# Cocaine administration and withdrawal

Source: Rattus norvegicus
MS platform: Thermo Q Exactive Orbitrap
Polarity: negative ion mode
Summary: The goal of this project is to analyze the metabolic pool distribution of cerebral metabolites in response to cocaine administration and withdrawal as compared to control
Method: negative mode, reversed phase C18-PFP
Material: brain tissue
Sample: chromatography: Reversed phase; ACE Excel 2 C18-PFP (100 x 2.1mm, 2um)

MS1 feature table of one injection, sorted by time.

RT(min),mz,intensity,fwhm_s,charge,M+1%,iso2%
5.82,443.4,1.3e4,2,1,27,-
5.82,931.7,1.1e4,3,-,-,-
5.82,273.2,8.5e3,3,-,-,-
5.82,824.8,8.3e3,4,-,-,-
5.82,423.3,7.7e3,3,-,-,-
5.82,712.4,6.5e3,9,-,-,-
5.82,938.8,1.5e4,4,-,-,-
5.82,819.5,1.3e4,8,-,-,-
5.82,951.2,1.2e4,6,-,-,-
5.82,988.7,8.7e3,10,-,-,-
5.82,800.4,8.4e3,2,-,-,-
5.82,600.6,7.9e3,4,-,-,-
5.83,728.7,2.3e4,9,-,-,-
5.83,881.5,2.0e4,11,-,-,-
5.83,885.7,2.0e4,3,-,-,-
5.83,929.3,1.9e4,10,-,-,-
5.83,994.1,1.8e4,7,1,38,-
5.83,982.2,1.7e4,7,-,-,-
5.83,826.6,1.5e4,8,-,-,-
5.83,397.3,1.3e4,4,-,-,-
5.83,870.6,1.1e4,7,-,-,-
5.83,762.8,1.0e4,6,-,-,-
5.83,944.4,1.0e4,3,-,-,-
5.83,822.6,9.9e3,6,-,-,-
5.83,732.8,7.7e3,8,-,-,-
5.83,868.2,7.7e3,12,-,-,-
5.83,805.6,7.4e3,3,-,-,-
5.83,999.7,7.0e3,2,-,-,-
5.83,776.6,5.9e3,6,-,-,-
5.84,849.5,3.0e4,10,-,-,-
5.84,858.5,2.3e4,15,-,-,-
5.84,717.0,1.9e4,4,-,-,-
5.84,674.7,1.6e4,16,-,-,-
5.84,920.4,1.5e4,3,-,-,-
5.84,812.7,1.2e4,7,-,-,-
5.84,941.6,1.2e4,6,-,-,-
5.84,846.6,1.1e4,3,-,-,-
5.84,341.4,1.1e4,3,-,-,-
5.84,963.2,8.9e3,5,-,-,-
5.84,605.2,6.0e3,5,-,-,-
5.85,631.6,3.5e4,8,-,-,-
5.85,937.2,1.3e4,7,-,-,-
5.85,773.6,1.2e4,7,-,-,-
5.85,953.2,1.1e4,3,-,-,-
5.85,940.6,1.1e4,6,-,-,-
5.85,936.6,1.1e4,3,-,-,-
5.85,787.5,1.0e4,16,-,-,-
5.85,944.9,9.8e3,5,-,-,-
5.85,893.4,9.0e3,7,-,-,-
5.85,825.8,8.7e3,3,-,-,-
5.85,933.0,6.7e3,5,-,-,-
5.85,754.6,6.7e3,7,-,-,-
5.85,962.8,6.3e3,5,-,-,-
5.85,401.1,3.2e4,4,1,30,-
5.85,400.4,2.5e4,5,-,-,-
5.85,915.6,2.0e4,2,-,-,-
5.85,853.6,1.1e4,4,-,-,-
5.85,927.1,1.1e4,5,-,-,-
5.85,828.5,9.1e3,5,-,-,-
5.85,452.6,8.0e3,4,-,-,-
5.85,429.3,7.5e3,3,-,-,-
5.85,764.1,7.0e3,4,-,-,-
5.85,839.8,6.6e3,4,-,-,-
5.85,451.5,5.5e3,5,-,-,-
5.86,938.2,2.6e4,7,-,-,-
5.86,970.2,1.3e4,9,1,88,-
5.86,924.9,1.1e4,5,-,-,-
5.86,865.2,1.0e4,7,-,-,-
5.86,683.4,1.0e4,3,-,-,-
5.86,95.0,9.9e3,9,-,-,-
5.86,399.3,9.0e3,7,-,-,-
5.86,748.6,7.4e3,6,1,63,-
5.86,845.4,6.0e3,11,-,-,-
5.87,981.6,2.1e4,4,1,83,-
5.87,786.5,1.4e4,5,-,-,-
5.87,687.4,1.2e4,4,-,-,-
5.87,709.4,1.2e4,1,-,-,-
5.87,961.9,1.0e4,5,-,-,-
5.87,989.1,7.4e3,5,-,-,-
5.87,880.5,7.2e3,3,-,-,-
5.87,843.2,6.7e3,6,-,-,-
5.87,931.4,6.5e3,3,-,-,-
5.87,138.0,5.9e3,3,-,-,-
5.87,600.4,5.4e3,3,-,-,-
5.87,900.5,2.5e4,4,-,-,-
5.87,955.6,1.4e4,5,-,-,-
5.87,885.4,1.2e4,3,-,-,-
5.87,714.6,9.5e3,9,-,-,-
5.87,941.1,8.4e3,4,-,-,-
5.87,814.8,7.7e3,6,-,-,-
5.87,775.7,7.6e3,4,-,-,-
5.87,607.7,7.5e3,4,-,-,-
5.87,731.8,7.5e3,4,-,-,-
5.87,599.5,6.5e3,3,-,-,-
5.87,783.5,6.0e3,9,-,-,-
5.88,327.9,2.0e4,2,-,-,-
5.88,129.0,1.8e4,38,-,-,-
5.88,987.7,1.4e4,7,-,-,-
5.88,838.3,1.3e4,10,-,-,-
5.88,370.2,1.3e4,3,-,-,-
5.88,752.1,7.5e3,4,-,-,-
5.88,705.7,7.3e3,6,-,-,-
5.88,682.7,7.2e3,4,-,-,-
5.88,999.3,6.2e3,4,-,-,-
5.88,594.5,6.1e3,2,-,-,-
5.89,369.5,2.5e4,2,-,-,-
5.89,856.8,1.6e4,3,-,-,-
5.89,351.4,9.1e3,5,-,-,-
5.89,466.5,8.2e3,4,-,-,-
5.89,637.6,6.2e3,7,-,-,-
5.90,368.3,3.5e4,3,-,-,-
5.90,596.0,3.3e4,2,1,26,-
5.90,872.5,3.0e4,4,-,-,-
5.90,582.2,2.9e4,3,1,41,19
5.90,954.5,1.6e4,7,-,-,-
5.90,984.2,1.1e4,2,-,-,-
5.90,990.9,9.7e3,4,-,-,-
5.90,993.8,9.4e3,7,-,-,-
5.90,801.6,8.5e3,3,-,-,-
5.90,720.7,6.7e3,5,-,-,-
5.91,957.8,2.3e4,15,-,-,-
5.91,924.0,1.7e4,15,-,-,-
5.91,892.2,1.6e4,9,-,-,-
5.91,884.6,1.2e4,2,-,-,-
5.91,690.1,1.0e4,3,-,-,-
5.91,382.3,9.7e3,5,-,-,-
5.91,326.4,8.3e3,3,-,-,-
5.91,734.6,5.8e3,3,-,-,-
5.91,935.0,5.8e3,2,-,-,-
5.91,978.8,3.0e4,2,-,-,-
5.91,878.3,2.9e4,33,-,-,-
5.91,632.7,2.7e4,18,-,-,-
5.91,896.0,2.6e4,12,-,-,-
5.91,433.4,2.1e4,4,-,-,-
5.91,885.6,1.6e4,3,-,-,-
5.91,871.6,1.3e4,10,-,-,-
5.91,666.7,1.2e4,8,-,-,-
5.91,604.7,9.6e3,4,-,-,-
5.91,846.5,9.1e3,3,-,-,-
5.91,704.7,8.0e3,2,-,-,-
5.91,797.8,7.6e3,2,-,-,-
5.91,428.9,7.2e3,5,-,-,-
5.91,521.9,6.7e3,2,-,-,-
5.91,187.0,6.6e3,2,-,-,-
5.91,636.9,6.4e3,6,-,-,-
5.91,800.6,6.0e3,2,-,-,-
5.91,651.9,6.0e3,4,-,-,-
5.91,701.8,5.4e3,8,-,-,-
5.91,308.5,5.4e3,4,-,-,-
5.92,857.7,3.2e4,6,-,-,-
5.92,570.0,3.0e4,3,1,39,-
5.92,337.4,2.2e4,3,-,-,-
5.92,851.5,1.8e4,3,-,-,-
5.92,909.6,1.3e4,2,-,-,-
5.92,977.5,1.3e4,5,-,-,-
5.92,423.5,8.0e3,5,-,-,-
5.92,818.6,7.6e3,7,-,-,-
5.92,538.6,7.2e3,9,-,-,-
5.92,707.8,6.8e3,3,-,-,-
5.92,709.4,6.5e3,2,-,-,-
5.92,868.4,6.4e3,4,-,-,-
5.92,323.3,6.3e3,4,-,-,-
5.92,383.3,6.2e3,3,-,-,-
5.92,679.3,5.4e3,6,-,-,-
5.92,249.2,5.3e3,20,-,-,-
5.93,826.1,1.6e4,3,-,-,-
5.93,934.5,1.2e4,7,1,73,-
5.93,933.3,1.2e4,4,-,-,-
5.93,936.5,1.1e4,2,-,-,-
5.93,995.0,1.1e4,4,1,43,-
5.93,908.1,9.4e3,10,-,-,-
5.93,414.6,9.3e3,6,-,-,-
5.93,694.6,9.2e3,3,-,-,-
5.93,406.5,8.6e3,4,-,-,-
5.93,681.6,8.2e3,8,-,-,-
5.93,722.6,6.1e3,5,-,-,-
5.93,181.1,6.0e3,2,-,-,-
5.93,803.7,5.9e3,4,-,-,-
5.93,407.5,5.7e3,5,-,-,-
5.93,965.9,2.1e4,2,-,-,-
5.93,309.3,1.8e4,3,-,-,-
5.93,910.0,1.5e4,6,-,-,-
5.93,95.0,1.2e4,7,-,-,-
5.93,541.9,1.1e4,3,-,-,-
5.93,932.4,1.1e4,4,-,-,-
5.93,498.7,7.9e3,7,-,-,-
5.93,444.4,7.8e3,3,-,-,-
5.93,781.6,6.3e3,4,-,-,-
5.93,763.5,6.1e3,17,-,-,-
5.93,374.6,5.9e3,7,-,-,-
5.94,968.4,1.4e4,4,-,-,-
5.94,962.2,1.4e4,10,-,-,-
5.94,668.7,7.7e3,3,-,-,-
5.94,754.7,7.1e3,7,-,-,-
5.94,821.2,6.6e3,4,-,-,-
5.94,669.6,6.5e3,7,-,-,-
5.94,842.5,6.1e3,5,-,-,-
5.95,904.3,3.5e4,15,-,-,-
5.95,963.4,1.4e4,2,-,-,-
5.95,972.9,1.2e4,9,-,-,-
